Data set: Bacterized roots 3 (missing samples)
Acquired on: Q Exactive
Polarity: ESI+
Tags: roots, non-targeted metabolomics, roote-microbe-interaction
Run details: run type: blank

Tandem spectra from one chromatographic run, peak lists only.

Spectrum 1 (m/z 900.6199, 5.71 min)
{(433.2957,1.000) / (229.0002,0.372) / (579.3725,0.153) / (147.1190,0.148) / (214.9849,0.140) / (254.9612,0.126) / (325.0748,0.121) / (247.0101,0.119) / (409.1686,0.109) / (267.0879,0.107)}

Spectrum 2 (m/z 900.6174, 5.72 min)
{(433.2957,1.000) / (229.0002,0.411) / (214.9845,0.151) / (579.3711,0.137) / (281.1036,0.124) / (325.0744,0.122) / (254.9611,0.118) / (247.0102,0.118) / (147.1191,0.116) / (267.0882,0.112)}

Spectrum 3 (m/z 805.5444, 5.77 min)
{(316.9433,1.000) / (314.9641,0.574) / (330.9587,0.568) / (300.9485,0.538) / (302.9647,0.287) / (385.0419,0.274) / (316.9799,0.270) / (334.9530,0.230) / (399.0576,0.221) / (91.0569,0.169)}

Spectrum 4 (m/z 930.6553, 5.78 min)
{(91.0568,1.000) / (147.1189,0.894) / (316.9440,0.695) / (330.9596,0.483) / (93.0365,0.444) / (807.5222,0.417) / (314.9641,0.381) / (229.0012,0.372) / (737.4446,0.357) / (399.0575,0.296)}

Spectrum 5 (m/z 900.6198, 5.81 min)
{(433.2960,1.000) / (229.0003,0.441) / (214.9845,0.147) / (254.9612,0.146) / (147.1188,0.135) / (579.3702,0.130) / (325.0750,0.129) / (267.0880,0.127) / (281.1037,0.114) / (247.0105,0.113)}

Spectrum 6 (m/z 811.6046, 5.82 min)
{(811.6052,1.000) / (254.9975,0.318) / (795.5669,0.202) / (268.9772,0.190) / (229.0005,0.126) / (339.0917,0.123) / (270.9933,0.101) / (247.0117,0.051) / (289.0038,0.044) / (213.0062,0.040)}

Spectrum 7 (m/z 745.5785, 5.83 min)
{(254.9613,1.000) / (254.9975,0.727) / (240.9820,0.681) / (268.9769,0.500) / (325.0753,0.430) / (256.9768,0.430) / (274.9875,0.289) / (409.1686,0.256) / (339.0912,0.252) / (270.9925,0.226)}

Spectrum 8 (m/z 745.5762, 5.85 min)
{(254.9613,1.000) / (240.9821,0.646) / (254.9976,0.625) / (325.0754,0.454) / (268.9770,0.425) / (256.9768,0.349) / (272.9717,0.267) / (274.9873,0.256) / (270.9922,0.247) / (409.1689,0.246)}

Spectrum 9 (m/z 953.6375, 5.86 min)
{(953.6375,1.000) / (935.6281,0.423) / (200.0608,0.191) / (917.6193,0.095) / (150.0091,0.044) / (281.1301,0.032) / (283.1102,0.031) / (216.0560,0.029) / (215.0478,0.029) / (351.1709,0.026)}

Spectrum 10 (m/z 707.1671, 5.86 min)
{(707.1624,1.000) / (496.2653,0.133) / (572.0172,0.097) / (541.6246,0.096) / (91.8688,0.082) / (130.9100,0.076)}

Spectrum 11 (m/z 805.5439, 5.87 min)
{(316.9445,1.000) / (300.9485,0.553) / (330.9586,0.542) / (314.9641,0.505) / (302.9639,0.270) / (385.0418,0.260) / (316.9807,0.232) / (334.9533,0.230) / (399.0572,0.193) / (91.0568,0.177)}

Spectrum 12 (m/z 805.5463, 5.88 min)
{(316.9432,1.000) / (300.9486,0.604) / (314.9638,0.482) / (330.9590,0.467) / (302.9640,0.256) / (334.9531,0.250) / (385.0423,0.240) / (316.9797,0.217) / (399.0578,0.186) / (91.0568,0.167)}

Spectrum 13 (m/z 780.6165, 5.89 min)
{(601.4823,1.000) / (229.0003,0.600) / (433.2963,0.341) / (214.9843,0.237) / (247.0108,0.175) / (213.0051,0.160) / (281.1034,0.126) / (232.9955,0.102) / (254.9622,0.100) / (267.0890,0.093)}

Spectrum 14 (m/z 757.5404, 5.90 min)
{(254.9978,1.000) / (268.9769,0.915) / (339.0909,0.580) / (270.9924,0.512) / (509.2941,0.471) / (423.1842,0.389) / (254.9615,0.386) / (425.2006,0.281) / (289.0029,0.210) / (341.1071,0.181)}

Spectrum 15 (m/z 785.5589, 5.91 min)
{(785.5680,1.000) / (229.0001,0.295) / (247.0105,0.106) / (213.0052,0.074) / (230.9973,0.059) / (281.1045,0.056) / (197.0098,0.051) / (230.0012,0.047) / (214.9836,0.041) / (449.2893,0.039)}

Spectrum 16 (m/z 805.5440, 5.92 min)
{(316.9440,1.000) / (300.9484,0.598) / (330.9589,0.490) / (314.9640,0.467) / (385.0426,0.275) / (302.9634,0.274) / (316.9796,0.193) / (334.9538,0.192) / (469.1351,0.182) / (399.0581,0.170)}

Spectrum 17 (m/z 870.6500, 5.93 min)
{(870.6500,1.000) / (200.0607,0.438) / (811.6121,0.349) / (254.9618,0.103) / (268.1239,0.092) / (231.0666,0.087) / (258.9562,0.071) / (266.1075,0.068) / (272.9724,0.044) / (335.1777,0.041)}

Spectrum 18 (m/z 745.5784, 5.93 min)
{(254.9614,1.000) / (240.9820,0.667) / (254.9977,0.655) / (268.9768,0.526) / (325.0753,0.513) / (256.9769,0.385) / (339.0913,0.293) / (272.9720,0.279) / (274.9872,0.267) / (409.1682,0.255)}

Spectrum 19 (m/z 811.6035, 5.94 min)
{(811.6044,1.000) / (254.9975,0.263) / (795.5664,0.164) / (268.9768,0.161) / (229.0001,0.144) / (339.0901,0.114) / (270.9938,0.085) / (247.0110,0.045) / (289.0038,0.043) / (232.9959,0.041)}

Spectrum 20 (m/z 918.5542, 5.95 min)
{(865.5139,1.000) / (360.9152,0.497) / (376.9468,0.484) / (362.9307,0.457) / (883.5254,0.447) / (374.9309,0.358) / (867.4961,0.299) / (447.0257,0.279) / (461.0389,0.225) / (545.1322,0.219)}

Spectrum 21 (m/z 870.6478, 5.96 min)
{(870.6493,1.000) / (811.6130,0.364) / (200.0608,0.347) / (268.1231,0.122) / (254.9626,0.087) / (258.9570,0.064) / (266.1067,0.060) / (240.9461,0.058) / (231.0659,0.052) / (272.9711,0.042)}

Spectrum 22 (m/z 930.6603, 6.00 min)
{(930.6721,1.000) / (147.1189,0.147) / (91.0571,0.140) / (93.0361,0.098) / (316.9442,0.096) / (314.9647,0.087) / (330.9592,0.085) / (601.4828,0.062) / (805.5475,0.059) / (228.9992,0.057)}

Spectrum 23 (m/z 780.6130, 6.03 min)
{(601.4825,1.000) / (229.0003,0.638) / (433.2951,0.337) / (214.9845,0.234) / (213.0059,0.182) / (247.0102,0.166) / (254.9607,0.149) / (232.9957,0.148) / (281.1037,0.112) / (267.0890,0.091)}

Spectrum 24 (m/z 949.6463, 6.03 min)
{(91.0568,1.000) / (147.1191,0.694) / (93.0361,0.487) / (105.0725,0.345) / (77.0415,0.233) / (75.0260,0.204) / (933.6094,0.202) / (170.1352,0.164) / (114.0726,0.142) / (79.0206,0.138)}

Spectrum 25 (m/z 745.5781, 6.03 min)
{(254.9614,1.000) / (240.9821,0.677) / (254.9976,0.654) / (268.9767,0.481) / (325.0753,0.448) / (256.9769,0.416) / (274.9873,0.290) / (339.0912,0.274) / (270.9924,0.268) / (272.9714,0.254)}

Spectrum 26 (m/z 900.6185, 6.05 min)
{(433.2959,1.000) / (229.0002,0.428) / (579.3722,0.161) / (147.1190,0.160) / (214.9846,0.139) / (247.0102,0.131) / (254.9614,0.130) / (900.6058,0.129) / (325.0755,0.129) / (213.0051,0.127)}

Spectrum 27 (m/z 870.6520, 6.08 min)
{(870.6494,1.000) / (200.0608,0.383) / (811.6139,0.333) / (254.9608,0.101) / (268.1232,0.083) / (266.1073,0.057) / (258.9561,0.055) / (231.0667,0.047) / (267.1141,0.046) / (240.9457,0.046)}

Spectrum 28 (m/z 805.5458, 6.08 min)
{(316.9435,1.000) / (314.9641,0.611) / (300.9485,0.562) / (330.9588,0.542) / (385.0417,0.297) / (302.9640,0.285) / (316.9799,0.278) / (334.9535,0.224) / (399.0577,0.216) / (401.0311,0.185)}

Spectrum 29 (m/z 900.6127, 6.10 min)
{(433.2958,1.000) / (229.0002,0.505) / (247.0107,0.161) / (147.1190,0.156) / (254.9612,0.133) / (325.0755,0.132) / (213.0052,0.131) / (579.3728,0.127) / (281.1033,0.120) / (267.0878,0.118)}

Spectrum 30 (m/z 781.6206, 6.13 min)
{(229.0002,1.000) / (602.4858,0.604) / (247.0108,0.342) / (213.0051,0.271) / (214.9846,0.233) / (434.2985,0.164) / (601.4828,0.163) / (229.9998,0.134) / (197.0103,0.131) / (433.2955,0.128)}

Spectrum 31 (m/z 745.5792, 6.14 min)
{(254.9613,1.000) / (240.9820,0.721) / (254.9976,0.671) / (268.9769,0.441) / (325.0754,0.432) / (256.9768,0.367) / (409.1689,0.268) / (274.9867,0.260) / (339.0913,0.252) / (270.9922,0.252)}

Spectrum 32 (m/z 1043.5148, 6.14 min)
{(1043.5146,1.000) / (91.0570,0.162) / (147.1192,0.060) / (1037.3533,0.056) / (583.5778,0.051) / (649.3450,0.051) / (311.8214,0.045) / (114.0732,0.043)}

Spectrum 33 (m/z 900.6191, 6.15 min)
{(433.2959,1.000) / (229.0003,0.494) / (900.6058,0.205) / (214.9844,0.155) / (579.3706,0.153) / (254.9613,0.146) / (147.1191,0.130) / (325.0752,0.127) / (213.0054,0.125) / (409.1695,0.125)}

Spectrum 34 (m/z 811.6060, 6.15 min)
{(811.6055,1.000) / (254.9978,0.314) / (268.9771,0.190) / (795.5703,0.187) / (229.0003,0.150) / (270.9938,0.124) / (339.0917,0.120) / (423.1882,0.058) / (289.0036,0.055) / (509.2970,0.055)}

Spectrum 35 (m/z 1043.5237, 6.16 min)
{(1043.5161,1.000) / (91.0568,0.129) / (105.0726,0.060) / (693.2646,0.052) / (93.0363,0.051) / (147.1194,0.047) / (505.8570,0.045) / (75.9681,0.044) / (91.8632,0.043) / (212.2222,0.040)}

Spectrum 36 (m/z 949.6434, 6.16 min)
{(91.0568,1.000) / (147.1191,0.756) / (93.0361,0.515) / (105.0724,0.331) / (77.0415,0.283) / (75.0258,0.270) / (95.0153,0.144) / (114.0726,0.141) / (933.6176,0.141) / (170.1353,0.139)}

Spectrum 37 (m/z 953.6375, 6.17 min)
{(953.6349,1.000) / (935.6270,0.448) / (200.0607,0.185) / (917.6144,0.088) / (150.0091,0.046) / (283.1096,0.038) / (213.0683,0.034) / (91.0567,0.034) / (215.0478,0.034) / (351.1739,0.031)}

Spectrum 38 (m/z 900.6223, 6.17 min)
{(433.2957,1.000) / (229.0001,0.404) / (214.9844,0.168) / (213.0054,0.152) / (281.1031,0.146) / (579.3721,0.141) / (147.1192,0.135) / (247.0110,0.130) / (325.0751,0.130) / (409.1678,0.119)}

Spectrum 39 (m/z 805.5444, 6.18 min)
{(316.9433,1.000) / (300.9484,0.559) / (314.9638,0.468) / (330.9588,0.445) / (302.9640,0.263) / (385.0424,0.262) / (334.9538,0.260) / (316.9796,0.217) / (399.0571,0.179) / (737.4428,0.147)}

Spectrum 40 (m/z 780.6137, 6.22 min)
{(601.4821,1.000) / (229.0000,0.654) / (433.2956,0.356) / (214.9844,0.246) / (247.0104,0.196) / (213.0052,0.195) / (232.9946,0.123) / (254.9613,0.116) / (281.1029,0.116) / (197.0102,0.095)}

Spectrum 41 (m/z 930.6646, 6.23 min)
{(930.6705,1.000) / (91.0569,0.173) / (147.1187,0.107) / (316.9465,0.090) / (314.9614,0.089) / (93.0360,0.075) / (807.5279,0.071) / (330.9580,0.063) / (737.4402,0.056) / (805.5444,0.051)}

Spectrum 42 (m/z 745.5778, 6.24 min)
{(254.9613,1.000) / (254.9976,0.736) / (240.9818,0.651) / (268.9767,0.488) / (325.0750,0.466) / (256.9771,0.363) / (270.9922,0.299) / (272.9720,0.289) / (409.1681,0.248) / (339.0915,0.243)}

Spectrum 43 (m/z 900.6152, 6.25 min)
{(433.2955,1.000) / (229.0001,0.418) / (247.0104,0.155) / (254.9607,0.151) / (214.9843,0.151) / (147.1189,0.150) / (579.3724,0.149) / (325.0757,0.136) / (213.0053,0.121) / (281.1040,0.119)}

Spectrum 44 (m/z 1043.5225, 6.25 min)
{(1043.5157,1.000) / (91.0569,0.135) / (147.1187,0.093) / (618.9312,0.049) / (233.9112,0.046) / (545.9996,0.042) / (76.9491,0.036) / (90.9847,0.035) / (139.1443,0.034)}

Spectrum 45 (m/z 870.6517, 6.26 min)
{(870.6486,1.000) / (811.6109,0.286) / (200.0608,0.269) / (268.1228,0.095) / (254.9609,0.091) / (258.9554,0.090) / (266.1075,0.067) / (240.9457,0.062) / (231.0665,0.047) / (272.9705,0.040)}

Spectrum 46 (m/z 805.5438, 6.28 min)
{(316.9431,1.000) / (300.9484,0.533) / (330.9586,0.525) / (314.9638,0.489) / (302.9634,0.287) / (385.0411,0.283) / (316.9795,0.241) / (334.9539,0.204) / (91.0569,0.185) / (399.0571,0.183)}

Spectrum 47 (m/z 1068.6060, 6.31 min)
{(1068.6085,1.000) / (91.0568,0.145) / (229.0003,0.121) / (433.2964,0.083) / (601.4808,0.079) / (147.1193,0.061) / (77.0413,0.054) / (364.2477,0.052) / (254.9615,0.050) / (361.2145,0.043)}

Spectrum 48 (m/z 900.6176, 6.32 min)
{(433.2954,1.000) / (229.0000,0.434) / (579.3694,0.146) / (254.9610,0.131) / (147.1191,0.128) / (214.9845,0.127) / (213.0053,0.124) / (247.0105,0.122) / (325.0763,0.119) / (267.0884,0.115)}

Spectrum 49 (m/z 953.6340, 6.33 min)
{(953.6314,1.000) / (935.6266,0.457) / (200.0605,0.176) / (917.6157,0.091) / (91.0567,0.060) / (268.9760,0.057) / (150.0088,0.049) / (254.9967,0.048) / (215.0469,0.046) / (283.1087,0.045)}

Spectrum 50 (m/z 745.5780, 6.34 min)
{(254.9612,1.000) / (254.9975,0.709) / (240.9818,0.688) / (268.9766,0.522) / (325.0750,0.486) / (256.9767,0.381) / (274.9868,0.287) / (409.1684,0.279) / (270.9919,0.275) / (339.0912,0.247)}

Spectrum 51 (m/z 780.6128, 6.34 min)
{(601.4818,1.000) / (229.0000,0.742) / (433.2962,0.330) / (214.9844,0.211) / (247.0100,0.163) / (254.9613,0.154) / (213.0052,0.152) / (197.0100,0.106) / (267.0876,0.104) / (232.9949,0.099)}

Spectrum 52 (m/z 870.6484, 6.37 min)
{(870.6477,1.000) / (811.6130,0.355) / (200.0607,0.340) / (254.9613,0.147) / (258.9546,0.100) / (268.1233,0.085) / (231.0667,0.081) / (266.1083,0.078) / (240.9446,0.061) / (267.1146,0.057)}

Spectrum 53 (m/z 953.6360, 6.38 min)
{(953.6315,1.000) / (935.6273,0.502) / (200.0607,0.159) / (917.6113,0.099) / (91.0568,0.072) / (254.9977,0.064) / (150.0089,0.062) / (268.9768,0.051) / (215.0476,0.048) / (283.1102,0.047)}

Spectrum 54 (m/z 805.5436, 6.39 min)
{(316.9431,1.000) / (300.9482,0.578) / (330.9585,0.490) / (314.9638,0.472) / (385.0411,0.286) / (316.9797,0.276) / (302.9633,0.265) / (737.4460,0.173) / (334.9531,0.169) / (91.0568,0.163)}

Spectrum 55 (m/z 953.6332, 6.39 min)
{(953.6306,1.000) / (935.6272,0.488) / (200.0609,0.227) / (91.0568,0.101) / (917.6127,0.075) / (150.0087,0.061) / (268.9763,0.056) / (283.1087,0.054) / (216.0551,0.050) / (254.9974,0.049)}

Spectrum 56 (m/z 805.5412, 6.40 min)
{(316.9433,1.000) / (300.9484,0.543) / (314.9639,0.512) / (330.9589,0.501) / (385.0420,0.301) / (302.9637,0.290) / (316.9799,0.254) / (334.9539,0.244) / (387.0579,0.208) / (399.0575,0.183)}

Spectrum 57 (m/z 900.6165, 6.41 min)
{(433.2955,1.000) / (228.9999,0.430) / (147.1188,0.174) / (214.9842,0.173) / (254.9613,0.158) / (325.0751,0.146) / (247.0105,0.139) / (579.3713,0.135) / (213.0052,0.126) / (281.1043,0.114)}

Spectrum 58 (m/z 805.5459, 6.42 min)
{(316.9431,1.000) / (300.9484,0.581) / (330.9584,0.508) / (314.9637,0.464) / (316.9794,0.267) / (302.9633,0.266) / (334.9533,0.233) / (385.0420,0.218) / (399.0579,0.167) / (91.0568,0.156)}

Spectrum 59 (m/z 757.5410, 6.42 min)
{(254.9983,1.000) / (268.9766,0.991) / (339.0905,0.682) / (509.2931,0.572) / (254.9621,0.541) / (270.9921,0.504) / (423.1837,0.464) / (425.2000,0.323) / (289.0029,0.207) / (341.1078,0.195)}

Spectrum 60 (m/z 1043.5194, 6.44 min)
{(1043.5148,1.000) / (91.0568,0.101) / (147.1183,0.067) / (513.5361,0.067) / (77.0410,0.062) / (905.8290,0.055) / (895.0366,0.051) / (541.6326,0.049) / (384.6776,0.048) / (313.2093,0.044)}

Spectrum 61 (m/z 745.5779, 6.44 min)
{(254.9612,1.000) / (254.9974,0.720) / (240.9818,0.706) / (268.9765,0.510) / (325.0751,0.488) / (256.9768,0.431) / (274.9870,0.287) / (272.9715,0.284) / (409.1685,0.277) / (270.9920,0.272)}

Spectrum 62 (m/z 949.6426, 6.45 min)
{(91.0568,1.000) / (147.1189,0.632) / (93.0360,0.549) / (105.0723,0.402) / (77.0414,0.260) / (75.0258,0.223) / (933.6147,0.201) / (79.0206,0.158) / (114.0725,0.141) / (83.0849,0.134)}

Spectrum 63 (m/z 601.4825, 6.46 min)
{(229.0001,1.000) / (601.4800,0.888) / (214.9844,0.380) / (247.0105,0.334) / (213.0052,0.314) / (232.9946,0.211) / (197.0106,0.177) / (198.9897,0.140) / (267.0883,0.122) / (248.9904,0.117)}

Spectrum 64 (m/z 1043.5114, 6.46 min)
{(1043.5135,1.000) / (91.0569,0.125) / (147.1192,0.070) / (403.4186,0.053) / (317.6721,0.051) / (122.0770,0.048) / (456.9742,0.046) / (252.9233,0.045) / (77.0876,0.038)}

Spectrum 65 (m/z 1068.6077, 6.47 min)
{(1068.6096,1.000) / (601.4821,0.115) / (433.2979,0.103) / (229.0010,0.099) / (91.0569,0.091) / (879.9133,0.049) / (147.1191,0.048) / (836.6875,0.048) / (184.9803,0.045) / (111.0707,0.045)}

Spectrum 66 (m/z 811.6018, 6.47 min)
{(811.6020,1.000) / (254.9976,0.332) / (795.5651,0.240) / (268.9772,0.194) / (339.0901,0.142) / (228.9994,0.138) / (270.9931,0.132) / (247.0116,0.072) / (770.6754,0.061) / (214.9843,0.059)}

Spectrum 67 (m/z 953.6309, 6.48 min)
{(953.6299,1.000) / (935.6239,0.477) / (200.0605,0.147) / (91.0567,0.120) / (147.1183,0.081) / (254.9966,0.081) / (917.6086,0.080) / (268.9767,0.075) / (281.1305,0.052) / (93.0359,0.052)}

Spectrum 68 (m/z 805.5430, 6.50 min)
{(316.9432,1.000) / (300.9480,0.619) / (314.9638,0.582) / (330.9584,0.514) / (385.0415,0.344) / (302.9635,0.299) / (316.9796,0.278) / (334.9535,0.275) / (399.0580,0.254) / (723.4318,0.200)}

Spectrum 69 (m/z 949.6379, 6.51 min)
{(91.0567,1.000) / (147.1189,0.770) / (93.0361,0.563) / (105.0723,0.409) / (77.0415,0.273) / (933.6081,0.227) / (75.0258,0.198) / (83.0852,0.147) / (133.1036,0.144) / (79.0206,0.129)}

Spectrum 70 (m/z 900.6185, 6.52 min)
{(433.2953,1.000) / (229.0000,0.469) / (579.3725,0.161) / (281.1037,0.153) / (254.9608,0.145) / (325.0748,0.143) / (147.1189,0.139) / (213.0050,0.138) / (267.0882,0.129) / (214.9839,0.128)}

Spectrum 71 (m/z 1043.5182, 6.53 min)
{(1043.5143,1.000) / (91.0566,0.101) / (147.1190,0.088) / (105.0725,0.053) / (170.0379,0.047) / (425.4391,0.045) / (672.3215,0.042) / (91.8699,0.042) / (154.2008,0.041) / (278.0674,0.041)}

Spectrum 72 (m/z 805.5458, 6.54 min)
{(316.9432,1.000) / (300.9482,0.657) / (330.9586,0.585) / (314.9638,0.568) / (385.0420,0.302) / (302.9641,0.257) / (316.9792,0.239) / (334.9529,0.233) / (399.0566,0.180) / (91.0568,0.170)}

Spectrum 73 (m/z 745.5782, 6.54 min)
{(254.9613,1.000) / (254.9975,0.721) / (240.9819,0.624) / (268.9766,0.496) / (325.0753,0.427) / (256.9769,0.393) / (274.9871,0.299) / (409.1687,0.255) / (339.0912,0.250) / (272.9716,0.245)}

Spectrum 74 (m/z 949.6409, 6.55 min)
{(91.0568,1.000) / (147.1191,0.702) / (93.0360,0.525) / (105.0723,0.373) / (77.0415,0.291) / (933.6086,0.214) / (75.0259,0.212) / (170.1348,0.155) / (83.0851,0.142) / (863.5288,0.138)}

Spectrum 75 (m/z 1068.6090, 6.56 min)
{(1068.6115,1.000) / (91.0571,0.128) / (601.4849,0.112) / (433.2945,0.104) / (229.0011,0.090) / (579.0922,0.076) / (93.0362,0.069) / (253.7594,0.063) / (147.1190,0.062) / (254.9612,0.061)}

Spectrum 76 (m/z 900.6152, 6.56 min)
{(433.2955,1.000) / (228.9999,0.426) / (579.3723,0.175) / (147.1190,0.157) / (214.9839,0.157) / (213.0052,0.148) / (247.0102,0.143) / (267.0881,0.141) / (281.1041,0.138) / (254.9614,0.133)}

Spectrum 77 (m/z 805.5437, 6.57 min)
{(316.9431,1.000) / (300.9482,0.718) / (330.9586,0.513) / (314.9639,0.478) / (302.9635,0.267) / (316.9796,0.220) / (385.0418,0.205) / (334.9531,0.197) / (91.0567,0.171) / (399.0584,0.144)}

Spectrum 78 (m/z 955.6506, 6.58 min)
{(955.6366,1.000) / (937.6359,0.444) / (91.0569,0.150) / (268.9773,0.097) / (254.9978,0.096) / (93.0361,0.089) / (919.6227,0.086) / (147.1183,0.076) / (339.0908,0.072) / (579.3215,0.059)}

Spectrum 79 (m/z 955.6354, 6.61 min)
{(955.6390,1.000) / (937.6339,0.384) / (91.0567,0.171) / (254.9975,0.101) / (268.9765,0.090) / (147.1187,0.089) / (919.6199,0.078) / (677.4836,0.056) / (105.0726,0.043) / (93.0360,0.041)}

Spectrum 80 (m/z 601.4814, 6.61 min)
{(229.0002,1.000) / (601.4803,0.854) / (214.9846,0.367) / (247.0106,0.328) / (213.0052,0.296) / (232.9949,0.225) / (197.0101,0.153) / (248.9900,0.112) / (198.9895,0.107) / (267.0883,0.081)}

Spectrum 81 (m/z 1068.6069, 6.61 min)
{(1068.6124,1.000) / (433.2953,0.112) / (601.4821,0.110) / (91.0567,0.108) / (229.0003,0.101) / (147.1190,0.053) / (213.0064,0.050) / (119.0879,0.048) / (281.1049,0.048) / (966.2894,0.046)}

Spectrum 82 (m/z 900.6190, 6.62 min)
{(433.2957,1.000) / (229.0002,0.463) / (214.9840,0.188) / (579.3695,0.181) / (147.1188,0.147) / (509.2938,0.139) / (267.0883,0.139) / (254.9603,0.134) / (325.0745,0.131) / (247.0103,0.130)}

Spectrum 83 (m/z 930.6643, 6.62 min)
{(930.6694,1.000) / (147.1193,0.118) / (91.0568,0.114) / (316.9435,0.096) / (93.0362,0.064) / (330.9596,0.061) / (805.5457,0.057) / (807.5239,0.056) / (314.9644,0.053) / (300.9496,0.051)}

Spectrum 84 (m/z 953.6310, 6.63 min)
{(953.6243,1.000) / (935.6266,0.380) / (200.0603,0.157) / (93.0362,0.134) / (254.9981,0.127) / (91.0568,0.127) / (147.1190,0.106) / (268.9770,0.079) / (270.9913,0.067) / (75.0258,0.061)}

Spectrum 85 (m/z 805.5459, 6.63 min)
{(316.9434,1.000) / (300.9481,0.551) / (314.9638,0.523) / (330.9587,0.503) / (385.0417,0.306) / (302.9635,0.297) / (316.9799,0.234) / (334.9526,0.207) / (91.0568,0.193) / (399.0575,0.193)}

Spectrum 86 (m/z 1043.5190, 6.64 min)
{(1043.5161,1.000) / (91.0569,0.141) / (147.1191,0.101) / (704.9495,0.058) / (306.7318,0.056) / (631.7886,0.047) / (91.8699,0.047) / (510.9145,0.044) / (101.1063,0.042) / (77.9784,0.040)}

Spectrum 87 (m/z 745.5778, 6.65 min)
{(254.9613,1.000) / (254.9975,0.704) / (240.9819,0.636) / (268.9766,0.477) / (325.0751,0.472) / (256.9769,0.391) / (274.9871,0.277) / (339.0914,0.275) / (409.1686,0.237) / (272.9716,0.237)}

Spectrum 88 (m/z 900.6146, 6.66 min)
{(433.2955,1.000) / (229.0000,0.443) / (147.1189,0.163) / (579.3710,0.149) / (900.6054,0.149) / (214.9845,0.147) / (213.0050,0.145) / (281.1034,0.143) / (325.0750,0.142) / (254.9608,0.127)}

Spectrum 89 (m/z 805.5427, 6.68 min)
{(316.9433,1.000) / (300.9483,0.559) / (314.9638,0.504) / (330.9586,0.498) / (385.0413,0.307) / (302.9639,0.260) / (334.9540,0.250) / (316.9797,0.224) / (91.0568,0.187) / (399.0590,0.181)}

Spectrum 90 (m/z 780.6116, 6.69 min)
{(601.4825,1.000) / (229.0002,0.617) / (433.2953,0.331) / (214.9846,0.236) / (247.0100,0.201) / (213.0049,0.176) / (254.9616,0.149) / (281.1034,0.147) / (232.9951,0.110) / (197.0106,0.110)}

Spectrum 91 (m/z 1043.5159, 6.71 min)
{(1043.5155,1.000) / (91.0568,0.112) / (147.1190,0.100) / (532.0842,0.056) / (213.9920,0.055) / (673.1791,0.050) / (568.6920,0.047) / (120.0363,0.047) / (472.3361,0.046) / (761.1642,0.045)}

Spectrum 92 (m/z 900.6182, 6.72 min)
{(433.2957,1.000) / (229.0000,0.490) / (214.9843,0.184) / (325.0749,0.173) / (147.1189,0.172) / (254.9608,0.168) / (281.1035,0.159) / (213.0051,0.156) / (579.3703,0.149) / (247.0099,0.148)}

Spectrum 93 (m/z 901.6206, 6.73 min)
{(433.2952,1.000) / (434.2972,0.964) / (228.9997,0.583) / (147.1189,0.403) / (901.6094,0.379) / (91.0568,0.245) / (254.9611,0.211) / (247.0105,0.200) / (214.9840,0.196) / (230.0002,0.183)}

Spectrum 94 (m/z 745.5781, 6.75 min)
{(254.9612,1.000) / (254.9974,0.711) / (240.9818,0.661) / (325.0750,0.489) / (268.9765,0.456) / (256.9768,0.399) / (339.0912,0.289) / (274.9867,0.279) / (409.1687,0.277) / (270.9924,0.269)}

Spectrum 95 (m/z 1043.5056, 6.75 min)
{(1043.5150,1.000) / (91.0568,0.111) / (147.1186,0.055) / (993.1441,0.053) / (655.6996,0.044) / (91.8697,0.043) / (93.0360,0.042) / (371.4542,0.041) / (105.0727,0.041) / (315.2527,0.040)}

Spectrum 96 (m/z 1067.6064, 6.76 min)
{(601.4800,1.000) / (91.0568,0.953) / (433.2960,0.687) / (229.0001,0.685) / (147.1189,0.573) / (105.0723,0.460) / (298.1541,0.413) / (557.4935,0.389) / (339.1721,0.387)}

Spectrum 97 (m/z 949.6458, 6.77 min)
{(91.0568,1.000) / (147.1190,0.696) / (93.0362,0.549) / (105.0723,0.348) / (77.0414,0.254) / (75.0258,0.247) / (933.6074,0.193) / (83.0851,0.153) / (79.0207,0.150) / (133.1034,0.147)}

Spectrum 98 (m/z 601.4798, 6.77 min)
{(229.0001,1.000) / (601.4798,0.804) / (214.9845,0.421) / (247.0103,0.315) / (213.0050,0.307) / (232.9952,0.240) / (197.0102,0.166) / (267.0879,0.136) / (248.9892,0.124) / (230.9801,0.105)}

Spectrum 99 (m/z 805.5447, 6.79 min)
{(316.9430,1.000) / (300.9479,0.556) / (330.9583,0.519) / (314.9636,0.503) / (385.0413,0.302) / (302.9636,0.243) / (316.9796,0.215) / (334.9529,0.186) / (91.0568,0.167) / (387.0569,0.167)}

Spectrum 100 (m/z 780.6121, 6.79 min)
{(601.4822,1.000) / (229.0001,0.674) / (433.2959,0.345) / (214.9845,0.249) / (213.0050,0.195) / (247.0108,0.166) / (197.0106,0.124) / (254.9606,0.117) / (281.1037,0.114) / (232.9950,0.107)}

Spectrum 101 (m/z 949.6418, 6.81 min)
{(91.0568,1.000) / (147.1189,0.708) / (93.0361,0.521) / (105.0724,0.364) / (77.0415,0.238) / (75.0258,0.229) / (933.6096,0.203) / (79.0207,0.132) / (170.1347,0.125) / (133.1034,0.125)}

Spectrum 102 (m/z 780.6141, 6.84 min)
{(601.4820,1.000) / (229.0000,0.682) / (433.2956,0.363) / (214.9845,0.234) / (247.0105,0.179) / (213.0049,0.177) / (254.9606,0.146) / (281.1038,0.112) / (267.0887,0.107) / (232.9947,0.104)}

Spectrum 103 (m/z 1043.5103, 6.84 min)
{(1043.5143,1.000) / (91.0567,0.159) / (850.0836,0.054) / (610.8441,0.049) / (294.2293,0.049) / (93.0359,0.047) / (379.9729,0.047) / (635.6775,0.046) / (79.9009,0.041)}

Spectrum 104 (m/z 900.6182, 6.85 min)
{(433.2954,1.000) / (229.0001,0.384) / (579.3718,0.161) / (247.0099,0.133) / (147.1189,0.128) / (325.0748,0.128) / (900.6057,0.127) / (214.9844,0.125) / (254.9616,0.123) / (213.0050,0.109)}

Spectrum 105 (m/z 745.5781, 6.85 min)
{(254.9612,1.000) / (254.9975,0.635) / (240.9819,0.626) / (325.0752,0.452) / (268.9767,0.435) / (256.9768,0.368) / (409.1687,0.260) / (274.9871,0.256) / (270.9924,0.250) / (339.0912,0.234)}

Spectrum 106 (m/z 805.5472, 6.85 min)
{(316.9441,1.000) / (300.9487,0.560) / (314.9635,0.516) / (330.9588,0.515) / (302.9632,0.279) / (385.0410,0.262) / (399.0579,0.249) / (334.9536,0.223) / (316.9799,0.203) / (91.0568,0.195)}

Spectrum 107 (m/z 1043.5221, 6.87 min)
{(1043.5181,1.000) / (91.0569,0.104) / (147.1187,0.079) / (171.1397,0.055) / (171.1252,0.050) / (405.4336,0.049) / (179.8575,0.049) / (277.8869,0.049) / (235.0156,0.046) / (888.2833,0.043)}

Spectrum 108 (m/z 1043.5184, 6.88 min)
{(1043.5162,1.000) / (91.0568,0.136) / (147.1193,0.098) / (750.7340,0.051) / (361.1223,0.049) / (77.0414,0.048) / (371.7963,0.047) / (456.1330,0.045) / (152.1452,0.044) / (118.0504,0.039)}

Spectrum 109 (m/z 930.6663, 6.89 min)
{(930.6703,1.000) / (91.0567,0.105) / (147.1190,0.101) / (316.9447,0.069) / (93.0364,0.061) / (330.9592,0.060) / (314.9648,0.050) / (807.5219,0.050) / (805.5461,0.045) / (105.0727,0.044)}

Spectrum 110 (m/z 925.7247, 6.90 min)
{(268.9769,1.000) / (254.9983,0.917) / (91.0568,0.600) / (254.9622,0.565) / (147.1190,0.467) / (270.9926,0.456) / (339.0919,0.445) / (677.4811,0.425) / (229.0002,0.326) / (289.0030,0.241)}

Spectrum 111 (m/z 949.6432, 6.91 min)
{(91.0568,1.000) / (147.1189,0.742) / (93.0361,0.504) / (105.0724,0.395) / (933.6119,0.231) / (77.0414,0.220) / (75.0259,0.208) / (170.1349,0.156) / (133.1036,0.154) / (114.0726,0.139)}

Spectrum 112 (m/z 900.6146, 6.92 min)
{(433.2954,1.000) / (229.0001,0.360) / (147.1188,0.145) / (214.9844,0.140) / (900.6073,0.137) / (579.3722,0.136) / (325.0748,0.121) / (247.0108,0.119) / (254.9598,0.110) / (509.2948,0.108)}

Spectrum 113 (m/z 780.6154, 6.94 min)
{(601.4824,1.000) / (229.0002,0.633) / (433.2953,0.398) / (214.9848,0.220) / (247.0104,0.182) / (213.0051,0.152) / (232.9953,0.116) / (281.1043,0.110) / (254.9612,0.109) / (747.5556,0.093)}

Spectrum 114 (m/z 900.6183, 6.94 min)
{(433.2958,1.000) / (229.0001,0.373) / (579.3711,0.146) / (147.1191,0.140) / (214.9843,0.136) / (254.9607,0.122) / (281.1042,0.119) / (325.0750,0.116) / (213.0054,0.105) / (267.0884,0.103)}

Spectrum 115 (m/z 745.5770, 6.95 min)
{(254.9612,1.000) / (240.9818,0.688) / (254.9974,0.677) / (268.9766,0.493) / (325.0753,0.475) / (256.9768,0.415) / (409.1683,0.290) / (274.9871,0.285) / (339.0912,0.277) / (272.9716,0.252)}

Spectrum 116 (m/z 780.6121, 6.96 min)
{(601.4824,1.000) / (229.0001,0.703) / (433.2961,0.360) / (214.9846,0.278) / (213.0057,0.218) / (247.0107,0.198) / (254.9607,0.154) / (281.1037,0.136) / (232.9952,0.128) / (197.0107,0.114)}

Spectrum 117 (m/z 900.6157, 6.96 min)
{(433.2953,1.000) / (229.0001,0.468) / (579.3700,0.183) / (214.9841,0.173) / (147.1191,0.164) / (213.0049,0.134) / (325.0740,0.124) / (509.2944,0.120) / (91.0568,0.117) / (254.9609,0.117)}

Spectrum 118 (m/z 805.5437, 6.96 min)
{(316.9431,1.000) / (314.9637,0.565) / (300.9482,0.549) / (330.9589,0.509) / (302.9636,0.302) / (385.0417,0.300) / (316.9796,0.234) / (334.9552,0.228) / (723.4297,0.206) / (91.0567,0.193)}
